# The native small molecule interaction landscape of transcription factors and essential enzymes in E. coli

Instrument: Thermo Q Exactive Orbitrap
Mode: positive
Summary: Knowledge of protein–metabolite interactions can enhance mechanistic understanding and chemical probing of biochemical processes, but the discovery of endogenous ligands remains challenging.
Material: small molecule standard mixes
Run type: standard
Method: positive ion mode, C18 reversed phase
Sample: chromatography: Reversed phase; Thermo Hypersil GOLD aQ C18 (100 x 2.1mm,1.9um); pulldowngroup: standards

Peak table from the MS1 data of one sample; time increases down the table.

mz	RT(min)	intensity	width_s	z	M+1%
479.205	3.58	1.4e6	4	1	34
326.998	3.58	1.3e6	5	1	18
293.036	3.58	9.7e5	5	1	14
335.031	3.58	9.3e5	5	-	-
165.070	3.58	6.8e5	5	1	15
378.030	3.58	6.8e5	5	1	23
191.073	3.58	5.8e5	6	-	-
332.069	3.58	5.0e5	7	1	17
345.515	3.58	4.5e5	5	-	-
336.029	3.58	4.1e5	5	-	-
557.149	3.58	4.1e5	4	-	-
243.110	3.58	3.9e5	6	1	21
329.107	3.58	3.6e5	4	-	-
220.075	3.58	3.2e5	6	-	-
598.062	3.58	3.2e5	4	1	50
282.159	3.58	3.0e5	7	1	18
339.065	3.58	2.9e5	4	-	-
190.065	3.58	2.7e5	5	-	-
415.040	3.58	2.6e5	6	1	25
445.161	3.62	5.9e5	194	-	-
214.090	3.63	3.4e5	6	-	-
221.081	3.67	1.6e6	5	1	12
330.150	3.70	3.3e5	6	1	25
448.155	3.70	2.9e5	5	1	25
259.060	3.72	1.4e6	6	1	16
301.071	3.74	4.1e7	5	1	17
387.016	3.74	2.5e6	5	1	19
654.046	3.74	1.5e6	5	1	48
323.052	3.74	4.7e5	5	1	15
373.001	3.74	2.7e5	5	1	19
327.067	3.76	3.6e5	6	1	19
221.081	3.77	1.7e6	4	1	13
364.145	3.83	9.3e5	7	1	26
209.154	3.85	2.8e5	6	1	14
213.146	3.85	2.7e5	6	1	11
177.055	3.87	3.5e5	6	1	10
226.181	3.92	2.8e5	6	1	15
158.154	3.94	1.6e6	6	1	10
315.013	3.94	4.6e5	6	1	15
429.240	3.94	4.3e5	6	1	27
